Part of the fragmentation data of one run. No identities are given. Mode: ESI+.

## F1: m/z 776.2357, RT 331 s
mz 776.2349; ab 100
mz 371.1022; ab 49
mz 355.0708; ab 48
mz 445.1212; ab 27
mz 429.0898; ab 26
mz 281.0513; ab 19
mz 741.1977; ab 17
mz 503.1089; ab 16
mz 341.0187; ab 16
mz 297.0831; ab 8

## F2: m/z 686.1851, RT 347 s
mz 686.1828; ab 100
mz 355.0698; ab 91
mz 371.1014; ab 83
mz 281.0508; ab 21
mz 266.9998; ab 18
mz 429.0897; ab 17
mz 223.0642; ab 11
mz 445.1158; ab 8
mz 341.0209; ab 8
mz 297.0819; ab 7

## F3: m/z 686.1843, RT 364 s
mz 355.0709; ab 100
mz 686.1848; ab 93
mz 371.1027; ab 86
mz 281.0516; ab 23
mz 223.0635; ab 13
mz 266.9992; ab 12
mz 429.0898; ab 12
mz 297.0830; ab 10
mz 373.0811; ab 6
mz 299.0624; ab 5

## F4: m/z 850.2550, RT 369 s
mz 850.2550; ab 100
mz 355.0707; ab 46
mz 371.1018; ab 36
mz 445.1216; ab 21
mz 429.0899; ab 17
mz 815.2174; ab 15
mz 341.0186; ab 10
mz 281.0515; ab 9
mz 503.1093; ab 6
mz 297.0830; ab 4

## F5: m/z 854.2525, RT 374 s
mz 854.2504; ab 100
mz 819.2090; ab 13
mz 373.0987; ab 12
mz 357.0681; ab 12
mz 356.0717; ab 8
mz 355.0711; ab 7
mz 371.1022; ab 7
mz 447.1204; ab 7
mz 358.0687; ab 6
mz 359.0687; ab 5

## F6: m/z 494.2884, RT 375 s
mz 494.2887; ab 100
mz 407.2556; ab 42
mz 88.0399; ab 16
mz 327.2869; ab 8
mz 155.0105; ab 6
mz 167.9926; ab 4
mz 98.9813; ab 3
mz 57.0723; ab 3

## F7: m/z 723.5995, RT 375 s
mz 723.5998; ab 100
mz 664.5261; ab 26
mz 184.0730; ab 20
mz 540.5349; ab 13
mz 534.5308; ab 2
mz 125.0000; ab 2
mz 721.2599; ab 1
mz 264.2688; ab 1
mz 717.6113; ab 1
mz 516.5078; ab 1

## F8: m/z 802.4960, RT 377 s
mz 802.4999; ab 100
mz 715.4604; ab 43
mz 445.2059; ab 15
mz 532.2351; ab 14
mz 223.9732; ab 6
mz 463.2134; ab 5
mz 772.5228; ab 5
mz 579.5379; ab 3
mz 773.0220; ab 2
mz 207.9975; ab 2

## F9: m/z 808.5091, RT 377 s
mz 808.5120; ab 100
mz 721.4795; ab 47
mz 451.2217; ab 4
mz 184.0719; ab 2
mz 185.0809; ab 1
mz 748.5535; ab 1
mz 619.5319; ab 1
mz 556.2518; ab 1
mz 805.9016; ab 1
mz 445.2040; ab 1

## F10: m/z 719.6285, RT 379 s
mz 184.0740; ab 100
mz 185.0768; ab 41
mz 186.0782; ab 18
mz 701.5886; ab 5
mz 125.0002; ab 3
mz 717.2825; ab 2
mz 86.0976; ab 1

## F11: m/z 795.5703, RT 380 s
mz 795.5676; ab 100
mz 262.0511; ab 69
mz 198.9736; ab 5
mz 579.5365; ab 3
mz 184.9657; ab 2
mz 202.9760; ab 2
mz 244.0400; ab 2
mz 777.4996; ab 1
mz 721.4759; ab 1
mz 525.2571; ab 1

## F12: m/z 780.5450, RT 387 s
mz 780.5541; ab 100
mz 721.4800; ab 15
mz 597.4858; ab 12
mz 581.5439; ab 5
mz 739.5766; ab 3
mz 575.5035; ab 3
mz 146.9812; ab 1
mz 580.5432; ab 1
mz 579.5331; ab 1
mz 778.0488; ab 1

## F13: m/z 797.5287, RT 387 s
mz 797.5334; ab 100
mz 739.5742; ab 74
mz 680.5001; ab 24
mz 581.5436; ab 12
mz 556.5075; ab 12
mz 580.5404; ab 3
mz 780.5695; ab 2
mz 579.5365; ab 2
mz 738.4621; ab 1
mz 747.5483; ab 1

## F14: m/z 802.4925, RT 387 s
mz 802.4991; ab 100
mz 715.4627; ab 68
mz 532.2372; ab 33
mz 222.0144; ab 22
mz 445.2030; ab 18
mz 463.2132; ab 12
mz 581.5475; ab 8
mz 223.0185; ab 6
mz 223.9720; ab 5
mz 701.4981; ab 5

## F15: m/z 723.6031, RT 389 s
mz 723.6017; ab 100
mz 664.5275; ab 30
mz 540.5347; ab 14
mz 510.5226; ab 2
mz 516.5136; ab 1
mz 534.5263; ab 1
mz 721.2771; ab 1

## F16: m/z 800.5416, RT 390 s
mz 800.5439; ab 100
mz 222.0143; ab 15
mz 740.5784; ab 12
mz 681.5054; ab 3
mz 579.5377; ab 3
mz 699.4975; ab 2
mz 742.5884; ab 2
mz 557.5134; ab 2
mz 601.5184; ab 2
mz 797.9703; ab 1

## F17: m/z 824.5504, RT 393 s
mz 824.5523; ab 100
mz 739.5751; ab 92
mz 680.5010; ab 28
mz 554.2184; ab 21
mz 556.5071; ab 11
mz 737.4456; ab 4

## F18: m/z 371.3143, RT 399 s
mz 355.0716; ab 100
mz 266.9986; ab 86
mz 129.0545; ab 71
mz 371.3162; ab 58
mz 259.1926; ab 34
mz 111.0434; ab 21
mz 147.0644; ab 21
mz 268.9761; ab 19
mz 73.0496; ab 15
mz 241.1806; ab 14

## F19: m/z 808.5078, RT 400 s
mz 808.5107; ab 100
mz 721.4780; ab 49
mz 451.2204; ab 3
mz 184.0732; ab 2
mz 749.4907; ab 2
mz 538.2354; ab 1
mz 749.5115; ab 1

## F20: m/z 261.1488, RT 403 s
mz 98.9752; ab 100
mz 141.0056; ab 39
mz 140.0022; ab 34
mz 159.0328; ab 29
mz 177.0419; ab 26
mz 99.9788; ab 25
mz 116.9855; ab 16
mz 201.0583; ab 14
mz 178.9597; ab 13
mz 160.0409; ab 12

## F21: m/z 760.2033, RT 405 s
mz 760.2039; ab 100
mz 371.1024; ab 60
mz 355.0709; ab 52
mz 429.0902; ab 19
mz 445.1212; ab 13
mz 281.0518; ab 10
mz 223.0630; ab 8
mz 341.0189; ab 8
mz 266.9992; ab 7
mz 297.0826; ab 5

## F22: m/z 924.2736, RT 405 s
mz 924.2762; ab 100
mz 355.0718; ab 31
mz 371.1031; ab 30
mz 429.0914; ab 25
mz 445.1225; ab 18
mz 889.2368; ab 14
mz 341.0195; ab 8
mz 281.0521; ab 6
mz 503.1085; ab 4
mz 519.1409; ab 3

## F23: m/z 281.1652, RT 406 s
mz 151.0286; ab 100
mz 150.0266; ab 92
mz 149.0234; ab 67
mz 281.1674; ab 15
mz 207.0913; ab 12
mz 122.0327; ab 6
mz 206.0919; ab 6
mz 121.0279; ab 5
mz 98.9750; ab 4
mz 123.0379; ab 3

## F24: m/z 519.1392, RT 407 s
mz 281.0521; ab 100
mz 519.1453; ab 65
mz 299.0630; ab 49
mz 415.0360; ab 43
mz 503.1056; ab 38
mz 147.0646; ab 13
mz 326.9794; ab 12
mz 129.1053; ab 9
mz 326.9600; ab 8
mz 435.3384; ab 8

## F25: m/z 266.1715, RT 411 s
mz 150.0267; ab 100
mz 266.1727; ab 83
mz 149.0232; ab 83
mz 121.0305; ab 9
mz 164.9537; ab 8
mz 165.0107; ab 5
mz 206.0913; ab 4
mz 122.0305; ab 4
mz 192.9586; ab 3
mz 122.0491; ab 3

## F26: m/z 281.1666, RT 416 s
mz 151.0281; ab 100
mz 150.0263; ab 85
mz 149.0228; ab 56
mz 207.0904; ab 15
mz 122.0321; ab 5
mz 206.0884; ab 5
mz 123.0331; ab 4
mz 121.0282; ab 4
mz 98.9791; ab 3
mz 161.0299; ab 3

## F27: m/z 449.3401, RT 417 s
mz 59.0620; ab 100
mz 59.0751; ab 24
mz 149.0214; ab 17
mz 337.2321; ab 5

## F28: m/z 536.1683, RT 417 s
mz 536.1642; ab 100
mz 281.0523; ab 77
mz 503.1042; ab 28
mz 415.0351; ab 19
mz 299.0629; ab 19
mz 519.1383; ab 17
mz 326.9670; ab 16
mz 147.0639; ab 10
mz 341.0175; ab 8
mz 476.3114; ab 8

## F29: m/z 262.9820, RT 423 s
mz 262.9814; ab 100
mz 104.9925; ab 58
mz 143.0547; ab 48
mz 203.1125; ab 42
mz 101.0083; ab 36
mz 132.1383; ab 23
mz 161.0659; ab 18
mz 203.0785; ab 11
mz 101.9512; ab 10
mz 119.0186; ab 9

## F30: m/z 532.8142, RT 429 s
mz 264.2699; ab 100
mz 252.2707; ab 27
mz 282.2805; ab 5
mz 265.2683; ab 5

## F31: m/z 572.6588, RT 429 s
mz 411.3533; ab 100
mz 264.2659; ab 80
mz 383.3033; ab 58
mz 334.2433; ab 54
mz 383.3213; ab 39
mz 265.2718; ab 32
mz 564.0230; ab 23
mz 283.2654; ab 17

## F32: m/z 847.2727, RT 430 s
mz 847.2754; ab 100
mz 571.5111; ab 40
mz 572.0129; ab 17
mz 562.5040; ab 4
mz 563.0071; ab 2
mz 264.2686; ab 2
mz 547.5006; ab 1
mz 334.2402; ab 1
mz 542.4636; ab 1
mz 553.5021; ab 1

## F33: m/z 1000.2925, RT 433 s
mz 1000.2931; ab 100
mz 355.0710; ab 12
mz 371.1029; ab 11
mz 965.2556; ab 11
mz 429.0900; ab 7
mz 445.1217; ab 6
mz 373.1005; ab 6
mz 357.0696; ab 5
mz 372.1032; ab 5
mz 431.0884; ab 5

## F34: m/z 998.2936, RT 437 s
mz 998.2932; ab 100
mz 371.1028; ab 21
mz 355.0712; ab 19
mz 429.0907; ab 14
mz 445.1222; ab 12
mz 963.2581; ab 9
mz 503.1098; ab 8
mz 281.0519; ab 6
mz 341.0187; ab 6
mz 579.5355; ab 4

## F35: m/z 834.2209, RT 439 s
mz 834.2234; ab 100
mz 371.1026; ab 35
mz 355.0709; ab 32
mz 445.1215; ab 22
mz 429.0903; ab 16
mz 341.0190; ab 9
mz 281.0517; ab 8
mz 223.0637; ab 4
mz 266.9996; ab 4
mz 297.0832; ab 3

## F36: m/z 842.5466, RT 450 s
mz 842.5461; ab 100
mz 784.5866; ab 57
mz 725.5127; ab 11
mz 601.5203; ab 5
mz 579.5392; ab 2
mz 146.9818; ab 1
mz 792.5522; ab 1

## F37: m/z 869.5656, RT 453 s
mz 869.5637; ab 100
mz 784.5861; ab 72
mz 725.5109; ab 13
mz 601.5194; ab 5
mz 579.5355; ab 2
mz 146.9823; ab 1

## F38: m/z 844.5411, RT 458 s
mz 844.5419; ab 100
mz 784.5844; ab 40
mz 786.5897; ab 14
mz 725.5145; ab 10
mz 601.5189; ab 4
mz 579.5366; ab 3
mz 603.5259; ab 2
mz 686.4337; ab 2
mz 727.5153; ab 1
mz 725.5518; ab 1

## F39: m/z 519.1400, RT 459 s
mz 281.0513; ab 100
mz 519.1406; ab 49
mz 503.1082; ab 37
mz 326.9666; ab 24
mz 415.0374; ab 21
mz 299.0620; ab 20
mz 341.0195; ab 14
mz 147.0651; ab 12
mz 221.0864; ab 7
mz 149.0442; ab 6

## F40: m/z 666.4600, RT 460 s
mz 666.4641; ab 100
mz 610.4023; ab 26
mz 554.3396; ab 18
mz 498.2748; ab 16
mz 497.2718; ab 15
mz 553.3351; ab 11
mz 609.3976; ab 8
mz 496.2715; ab 4
mz 441.2090; ab 4
mz 552.3311; ab 2

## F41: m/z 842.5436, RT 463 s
mz 842.5436; ab 100
mz 784.5842; ab 52
mz 725.5124; ab 11
mz 601.5183; ab 6
mz 579.5367; ab 3
mz 792.5493; ab 1
mz 146.9810; ab 1
mz 839.8336; ab 1

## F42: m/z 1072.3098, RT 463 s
mz 1072.3105; ab 100
mz 355.0711; ab 17
mz 371.1028; ab 16
mz 445.1199; ab 11
mz 1037.2812; ab 10
mz 429.0907; ab 9
mz 503.1054; ab 7
mz 784.5839; ab 4
mz 341.0192; ab 4
mz 281.0542; ab 3

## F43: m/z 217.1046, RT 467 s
mz 217.1060; ab 100
mz 98.9765; ab 17
mz 157.0167; ab 10
mz 173.0813; ab 3
mz 157.9964; ab 3
mz 155.0706; ab 2
mz 156.9312; ab 2
mz 139.0144; ab 2
mz 175.0279; ab 1
mz 111.0422; ab 1

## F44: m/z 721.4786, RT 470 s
mz 721.4777; ab 100
mz 580.5385; ab 21
mz 451.2214; ab 7
mz 579.5330; ab 1
mz 59.0630; ab 1

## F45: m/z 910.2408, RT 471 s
mz 910.2397; ab 100
mz 355.0703; ab 11
mz 371.1024; ab 11
mz 373.0984; ab 8
mz 357.0695; ab 7
mz 356.0713; ab 7
mz 447.1180; ab 6
mz 445.1209; ab 6
mz 372.1017; ab 5
mz 431.0878; ab 4

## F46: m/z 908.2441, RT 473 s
mz 908.2421; ab 100
mz 355.0703; ab 20
mz 371.1022; ab 19
mz 445.1209; ab 13
mz 429.0887; ab 10
mz 281.0506; ab 5
mz 341.0190; ab 5
mz 297.0820; ab 2
mz 223.0619; ab 2
mz 519.1402; ab 2

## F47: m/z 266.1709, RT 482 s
mz 150.0260; ab 100
mz 149.0232; ab 90
mz 266.1733; ab 42
mz 206.0887; ab 10
mz 192.0731; ab 6
mz 121.0284; ab 5
mz 165.0062; ab 4
mz 223.1015; ab 3
mz 164.9530; ab 3
mz 224.1017; ab 3

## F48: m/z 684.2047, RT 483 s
mz 684.2056; ab 100
mz 429.0905; ab 36
mz 341.0192; ab 21
mz 355.0710; ab 16
mz 221.0845; ab 6
mz 359.0303; ab 4
mz 281.0518; ab 4
mz 400.9865; ab 3
mz 266.9995; ab 3
mz 207.0325; ab 2

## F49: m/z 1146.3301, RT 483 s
mz 1146.3350; ab 100
mz 355.0709; ab 14
mz 371.1024; ab 12
mz 1111.2933; ab 11
mz 429.0895; ab 11
mz 445.1220; ab 9
mz 503.1101; ab 4
mz 341.0188; ab 4
mz 281.0516; ab 4
mz 519.1433; ab 2

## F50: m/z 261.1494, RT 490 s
mz 98.9759; ab 100
mz 160.0371; ab 28
mz 99.9794; ab 27
mz 140.0021; ab 26
mz 201.0633; ab 22
mz 141.0054; ab 22
mz 201.0265; ab 19
mz 159.0329; ab 18
mz 158.9981; ab 17
mz 159.9985; ab 9

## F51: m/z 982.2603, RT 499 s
mz 982.2612; ab 100
mz 371.1015; ab 17
mz 355.0705; ab 14
mz 445.1204; ab 13
mz 429.0885; ab 9
mz 341.0181; ab 4
mz 281.0515; ab 3
mz 519.1393; ab 2
mz 503.1092; ab 2
mz 297.0818; ab 2

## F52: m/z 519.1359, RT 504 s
mz 281.0525; ab 100
mz 519.1428; ab 47
mz 415.0381; ab 37
mz 503.1037; ab 34
mz 299.0605; ab 29
mz 326.9652; ab 27
mz 341.0211; ab 18
mz 459.2160; ab 15
mz 398.9100; ab 12
mz 147.0640; ab 12

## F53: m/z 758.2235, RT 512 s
mz 758.2247; ab 100
mz 281.0516; ab 19
mz 503.1091; ab 16
mz 429.0898; ab 11
mz 341.0187; ab 8
mz 355.0706; ab 7
mz 415.0379; ab 7
mz 299.0621; ab 4
mz 221.0840; ab 4
mz 147.0651; ab 2

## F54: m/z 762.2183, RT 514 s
mz 762.2222; ab 100
mz 184.0732; ab 13
mz 283.0491; ab 6
mz 507.1057; ab 5
mz 505.1084; ab 4
mz 281.0515; ab 4
mz 431.0894; ab 3
mz 282.0526; ab 3
mz 506.1086; ab 3
mz 343.0169; ab 3

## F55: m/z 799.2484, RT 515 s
mz 799.2509; ab 100
mz 59.0621; ab 15
mz 739.4431; ab 6
mz 739.5795; ab 3
mz 739.0322; ab 3
mz 636.5993; ab 3
mz 739.0765; ab 2
mz 748.5083; ab 2
mz 764.5156; ab 2
mz 738.9689; ab 2

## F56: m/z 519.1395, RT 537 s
mz 281.0516; ab 100
mz 519.1406; ab 63
mz 503.1092; ab 43
mz 415.0380; ab 28
mz 299.0617; ab 24
mz 326.9667; ab 19
mz 147.0654; ab 16
mz 341.0168; ab 12
mz 149.0441; ab 8
mz 265.0204; ab 7

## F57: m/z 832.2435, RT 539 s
mz 832.2460; ab 100
mz 355.0715; ab 34
mz 281.0515; ab 10
mz 221.0843; ab 6
mz 429.0905; ab 6
mz 503.1099; ab 5
mz 415.0381; ab 4
mz 341.0188; ab 3
mz 577.1293; ab 3
mz 299.0621; ab 2

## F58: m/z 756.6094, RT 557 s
mz 756.6093; ab 100
mz 696.5873; ab 38
mz 337.2422; ab 21
mz 355.2525; ab 8
mz 397.2931; ab 3
mz 416.3101; ab 1
mz 714.5967; ab 1
mz 360.3519; ab 1
mz 373.2623; ab 1
mz 415.3045; ab 1

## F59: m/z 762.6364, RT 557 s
mz 680.6222; ab 100
mz 184.0734; ab 15
mz 702.6024; ab 6
mz 343.2580; ab 2

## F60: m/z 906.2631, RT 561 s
mz 906.2617; ab 100
mz 429.0898; ab 24
mz 355.0709; ab 17
mz 341.0186; ab 5
mz 281.0516; ab 5
mz 221.0844; ab 4
mz 503.1082; ab 2
mz 295.1035; ab 2
mz 889.2349; ab 2
mz 415.0375; ab 2

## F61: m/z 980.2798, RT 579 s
mz 980.2862; ab 100
mz 429.0909; ab 13
mz 503.1104; ab 11
mz 355.0715; ab 9
mz 281.0522; ab 7
mz 341.0192; ab 3
mz 221.0842; ab 3
mz 415.0383; ab 2
mz 299.0629; ab 2
mz 963.2590; ab 2

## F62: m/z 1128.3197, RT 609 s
mz 1128.3251; ab 100
mz 429.0901; ab 13
mz 355.0713; ab 11
mz 503.1098; ab 4
mz 281.0516; ab 4
mz 1111.2965; ab 3
mz 221.0842; ab 3
mz 341.0190; ab 2
mz 295.1036; ab 2
mz 577.1293; ab 1

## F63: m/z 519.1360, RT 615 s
mz 281.0517; ab 100
mz 519.1422; ab 55
mz 503.1091; ab 34
mz 415.0380; ab 23
mz 326.9667; ab 22
mz 299.0635; ab 21
mz 147.0661; ab 18
mz 341.0205; ab 12
mz 265.0218; ab 12
mz 435.3330; ab 8

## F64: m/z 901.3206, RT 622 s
mz 901.3231; ab 100
mz 596.8597; ab 38
mz 597.8658; ab 22
mz 612.8887; ab 20
mz 613.8942; ab 11
mz 595.8538; ab 2
mz 598.8694; ab 2
mz 611.8815; ab 1
mz 614.8990; ab 1

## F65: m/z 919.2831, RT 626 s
mz 614.8965; ab 100
mz 613.8931; ab 74
mz 615.9014; ab 15
mz 612.8883; ab 10
mz 916.3872; ab 3
mz 611.8876; ab 1

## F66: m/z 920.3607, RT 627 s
mz 615.8999; ab 100
mz 614.8972; ab 89
mz 613.8933; ab 38
mz 616.9022; ab 5
mz 917.3425; ab 4
mz 612.8871; ab 3
mz 632.8558; ab 3
mz 631.8498; ab 2
mz 611.8801; ab 2
mz 610.8736; ab 2

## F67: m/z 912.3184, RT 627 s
mz 912.3171; ab 100
mz 608.8615; ab 32
mz 609.8683; ab 28
mz 607.8552; ab 25
mz 610.8740; ab 20
mz 611.8804; ab 14
mz 612.8855; ab 8
mz 613.8916; ab 3
mz 606.8475; ab 2
mz 614.8944; ab 1

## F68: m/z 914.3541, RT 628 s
mz 610.8740; ab 100
mz 609.8676; ab 91
mz 611.8796; ab 76
mz 612.8853; ab 44
mz 613.8917; ab 18
mz 608.8602; ab 9
mz 614.8946; ab 3
mz 911.3832; ab 1
mz 607.8566; ab 1

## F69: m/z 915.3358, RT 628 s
mz 915.3341; ab 100
mz 611.8809; ab 58
mz 610.8742; ab 55
mz 612.8865; ab 37
mz 613.8920; ab 15
mz 609.8680; ab 6
mz 614.8945; ab 2
mz 912.3813; ab 1

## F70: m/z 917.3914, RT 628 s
mz 612.8855; ab 100
mz 613.8923; ab 73
mz 611.8798; ab 15
mz 614.8947; ab 9
mz 610.8737; ab 3
mz 914.3923; ab 2

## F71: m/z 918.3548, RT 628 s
mz 918.3512; ab 100
mz 613.8945; ab 94
mz 612.8894; ab 22
mz 614.9004; ab 22
mz 611.8831; ab 3
mz 915.3904; ab 1
mz 615.9002; ab 1

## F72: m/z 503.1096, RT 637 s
mz 281.0500; ab 100
mz 503.1113; ab 80
mz 323.2350; ab 26
mz 338.9646; ab 20
mz 420.9663; ab 20
mz 221.0836; ab 14
mz 415.0380; ab 13
mz 299.0626; ab 11
mz 442.9313; ab 10
mz 383.2511; ab 7

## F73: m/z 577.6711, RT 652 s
mz 525.9048; ab 100
mz 483.8861; ab 53
mz 102.1284; ab 29
mz 356.0737; ab 27
mz 239.2352; ab 22
mz 355.0691; ab 18
mz 265.2530; ab 16
mz 67.0586; ab 13
mz 221.0856; ab 7

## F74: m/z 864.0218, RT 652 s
mz 579.5372; ab 100
mz 828.4261; ab 34
mz 123.1172; ab 28
mz 253.2526; ab 16
mz 137.1322; ab 15
mz 593.5064; ab 12
mz 743.4541; ab 6
mz 580.5367; ab 6
mz 579.5632; ab 6
mz 327.2883; ab 4

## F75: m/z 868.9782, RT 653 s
mz 581.5422; ab 100
mz 580.5399; ab 94
mz 579.5366; ab 39
mz 253.2525; ab 2
mz 254.2563; ab 2
mz 866.0297; ab 1

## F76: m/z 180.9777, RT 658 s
mz 98.9759; ab 100
mz 140.0016; ab 41
mz 61.0660; ab 24
mz 139.9247; ab 23
mz 180.9783; ab 21
mz 139.9686; ab 20
mz 121.1245; ab 15
mz 103.9560; ab 12
mz 122.9852; ab 11
mz 80.9443; ab 9

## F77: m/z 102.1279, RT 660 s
mz 102.1294; ab 100
mz 60.0476; ab 55
mz 60.0841; ab 39
mz 58.0679; ab 30
mz 74.0983; ab 15
mz 72.0822; ab 4
mz 57.0726; ab 3
mz 53.0067; ab 1
mz 61.0691; ab 1
mz 73.0898; ab 1

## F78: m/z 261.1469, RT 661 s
mz 98.9752; ab 100
mz 160.0372; ab 44
mz 145.0991; ab 28
mz 159.0324; ab 20
mz 140.9790; ab 18
mz 200.9361; ab 18
mz 201.0661; ab 18
mz 140.9589; ab 15
mz 141.0050; ab 11
mz 99.9762; ab 9

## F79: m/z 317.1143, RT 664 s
mz 256.9652; ab 100
mz 274.9747; ab 39
mz 299.2030; ab 19
mz 214.9532; ab 18
mz 299.1697; ab 17
mz 98.9763; ab 15
mz 257.0341; ab 14
mz 271.2143; ab 11
mz 298.8936; ab 10
mz 258.9958; ab 9

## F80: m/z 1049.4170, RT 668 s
mz 1049.4180; ab 100
mz 899.8104; ab 43
mz 924.3317; ab 11
mz 629.5534; ab 5
mz 579.5336; ab 2
mz 601.5306; ab 1
mz 900.1339; ab 1
mz 607.5601; ab 1

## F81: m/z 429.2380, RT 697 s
mz 429.2419; ab 100
mz 371.1642; ab 12
mz 341.0178; ab 8
mz 310.2812; ab 3
mz 88.1114; ab 2
mz 73.0481; ab 2
mz 147.0647; ab 1
mz 369.2700; ab 1
mz 368.8985; ab 1
mz 368.9744; ab 1

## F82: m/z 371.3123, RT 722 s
mz 355.0711; ab 100
mz 266.9990; ab 60
mz 129.0542; ab 42
mz 371.3156; ab 33
mz 285.0113; ab 17
mz 147.0641; ab 13
mz 73.0477; ab 13
mz 281.0511; ab 12
mz 250.9690; ab 9
mz 111.0451; ab 9

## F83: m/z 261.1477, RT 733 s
mz 98.9755; ab 100
mz 242.9730; ab 27
mz 140.0015; ab 26
mz 99.9790; ab 25
mz 141.0040; ab 24
mz 159.0321; ab 20
mz 160.0358; ab 18
mz 201.0615; ab 10
mz 158.9971; ab 8
mz 200.9246; ab 8

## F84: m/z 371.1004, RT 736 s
mz 355.0703; ab 100
mz 266.9992; ab 60
mz 371.1023; ab 45
mz 129.0541; ab 34
mz 285.0098; ab 17
mz 73.0481; ab 17
mz 281.0504; ab 12
mz 250.9669; ab 12
mz 147.0647; ab 11
mz 259.1893; ab 10

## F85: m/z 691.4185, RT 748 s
mz 413.2676; ab 100
mz 301.1419; ab 33
mz 691.4197; ab 26

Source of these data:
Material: lipid standards
Run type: standard
Title: Metabolomics Workbench ST000686 - GNPS - Lipodomics and Gestational bisphenol A (BPA) exposure
Tags: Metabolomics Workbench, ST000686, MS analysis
